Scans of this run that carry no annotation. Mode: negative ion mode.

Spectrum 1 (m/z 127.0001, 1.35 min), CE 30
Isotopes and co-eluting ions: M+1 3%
[
{76.389, 100}
{107.079, 79}
]

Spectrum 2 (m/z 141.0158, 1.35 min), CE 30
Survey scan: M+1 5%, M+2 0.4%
[
{84.479, 12}
{124.636, 15}
{141.020, 100}
]

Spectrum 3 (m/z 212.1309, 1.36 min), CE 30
[
{92.049, 28}
{134.027, 5}
{136.043, 23}
{141.000, 28}
{146.096, 43}
{148.112, 100}
{156.012, 19}
]

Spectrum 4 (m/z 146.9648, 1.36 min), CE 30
[
{87.471, 100}
{102.697, 100}
]

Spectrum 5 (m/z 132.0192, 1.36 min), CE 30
[
{77.013, 99}
{85.102, 19}
{91.029, 100}
{132.019, 21}
]

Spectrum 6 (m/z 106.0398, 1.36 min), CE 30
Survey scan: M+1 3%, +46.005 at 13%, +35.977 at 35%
[
{70.009, 2}
{78.006, 2}
{80.565, 2}
{106.040, 100}
]

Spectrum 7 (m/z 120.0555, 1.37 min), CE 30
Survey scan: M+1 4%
[
{80.468, 5}
{84.536, 5}
{85.278, 4}
{120.055, 100}
]

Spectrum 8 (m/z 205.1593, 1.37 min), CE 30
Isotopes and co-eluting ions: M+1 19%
[
{205.159, 100}
]

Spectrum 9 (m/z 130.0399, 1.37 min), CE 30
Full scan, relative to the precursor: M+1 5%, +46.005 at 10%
[
{70.267, 9}
{89.013, 19}
{104.795, 10}
{110.611, 10}
{130.040, 100}
]

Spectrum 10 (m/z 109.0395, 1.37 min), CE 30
[
{82.029, 20}
{109.039, 100}
]

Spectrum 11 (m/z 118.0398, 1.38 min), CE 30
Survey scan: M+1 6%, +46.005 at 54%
[
{91.029, 42}
{100.925, 16}
{118.040, 100}
]

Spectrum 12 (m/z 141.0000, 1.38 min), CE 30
[
{79.769, 100}
]

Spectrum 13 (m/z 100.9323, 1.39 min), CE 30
[
{99.925, 82}
{100.932, 100}
{100.967, 4}
]

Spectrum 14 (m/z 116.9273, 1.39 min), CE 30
[
{90.008, 4}
{90.902, 1}
{99.925, 23}
{116.927, 100}
]

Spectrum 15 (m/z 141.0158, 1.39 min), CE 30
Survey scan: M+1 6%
[
{76.311, 24}
{84.271, 23}
{97.811, 20}
{114.008, 24}
{124.266, 21}
{141.019, 100}
]

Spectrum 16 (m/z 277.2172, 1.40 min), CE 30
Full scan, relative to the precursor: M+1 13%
[
{171.875, 1}
{218.727, 2}
{277.217, 100}
]

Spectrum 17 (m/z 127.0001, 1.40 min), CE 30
[
{70.989, 95}
{73.047, 86}
{74.966, 97}
{76.019, 97}
{77.105, 73}
{78.057, 95}
{81.915, 100}
{84.025, 87}
{92.110, 80}
{124.844, 85}
]

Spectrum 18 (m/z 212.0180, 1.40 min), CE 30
[
{92.049, 32}
{136.043, 23}
{141.001, 28}
{146.096, 44}
{148.112, 100}
{156.011, 24}
]

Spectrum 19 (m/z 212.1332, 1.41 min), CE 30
[
{92.049, 28}
{136.042, 23}
{141.000, 31}
{146.096, 49}
{148.112, 100}
{156.011, 23}
]

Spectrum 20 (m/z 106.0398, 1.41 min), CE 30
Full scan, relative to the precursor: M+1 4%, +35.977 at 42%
[
{106.040, 100}
]

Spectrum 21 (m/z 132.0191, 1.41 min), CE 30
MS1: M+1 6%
[
{77.013, 100}
{77.018, 19}
{91.029, 71}
{121.082, 20}
]

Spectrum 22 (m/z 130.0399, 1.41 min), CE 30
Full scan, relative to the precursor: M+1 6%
[
{89.014, 52}
{98.130, 9}
{130.040, 100}
]

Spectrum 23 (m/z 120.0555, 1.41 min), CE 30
[
{70.173, 5}
{70.287, 4}
{74.978, 4}
{114.209, 4}
{114.218, 5}
{120.056, 100}
]

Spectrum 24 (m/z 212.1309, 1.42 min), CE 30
[
{92.049, 27}
{134.027, 5}
{136.043, 20}
{141.000, 28}
{146.096, 46}
{148.112, 100}
{156.012, 23}
]

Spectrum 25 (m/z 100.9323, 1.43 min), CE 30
[
{99.925, 75}
{100.925, 13}
{100.932, 100}
{100.966, 6}
]

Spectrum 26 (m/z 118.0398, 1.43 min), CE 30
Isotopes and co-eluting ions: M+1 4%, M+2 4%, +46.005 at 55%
[
{90.986, 8}
{91.029, 43}
{100.925, 9}
{113.080, 8}
{118.040, 100}
]

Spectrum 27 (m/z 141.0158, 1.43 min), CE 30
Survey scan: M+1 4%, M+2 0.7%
[
{71.062, 20}
{76.096, 24}
{141.019, 100}
]

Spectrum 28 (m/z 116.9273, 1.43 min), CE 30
[
{90.008, 6}
{90.016, 1}
{99.925, 23}
{116.927, 100}
]

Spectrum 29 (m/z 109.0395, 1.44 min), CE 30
[
{82.028, 57}
{109.040, 100}
]

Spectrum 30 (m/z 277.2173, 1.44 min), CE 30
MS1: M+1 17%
[
{127.000, 1}
{142.131, 1}
{228.089, 1}
{277.217, 100}
]

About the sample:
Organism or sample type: Homo sapiens
Instrument: Thermo Q Exactive HF hybrid Orbitrap
Mass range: lowmz
Treatment: fatty acid supplementation
Time: 6 days
Genotype: HADHA knockout
Material: iPSC-derived cardiomyocytes
Method: reversed phase C18, negative mode
Data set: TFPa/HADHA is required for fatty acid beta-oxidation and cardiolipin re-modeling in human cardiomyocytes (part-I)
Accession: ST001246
